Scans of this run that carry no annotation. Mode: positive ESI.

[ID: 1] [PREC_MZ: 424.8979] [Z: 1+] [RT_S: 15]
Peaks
90.9769:100.00
220.9354:48.12
224.2113:6.03
288.9248:26.93
END

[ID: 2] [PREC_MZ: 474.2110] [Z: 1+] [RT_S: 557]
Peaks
162.0431:6.09
219.1331:5.41
277.0077:8.32
351.1323:8.15
369.1471:8.46
387.1544:19.75
405.1633:100.00
410.1692:10.75
423.1771:18.75
428.1800:31.05
END

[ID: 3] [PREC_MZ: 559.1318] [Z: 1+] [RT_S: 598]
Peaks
76.9919:7.62
80.9624:7.24
91.8657:8.20
158.0537:9.46
298.1196:9.75
309.7834:7.85
323.6866:9.80
392.3248:8.28
527.4944:10.90
559.1323:100.00
END

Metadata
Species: Cyanobacteria
Acquired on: Q Exactive
Method: Q Exactive positive, data-dependent top 4
Dataset: Cyanobacteria 2286 metabolomics on Q Exactive
Tags: Cyanobacteria
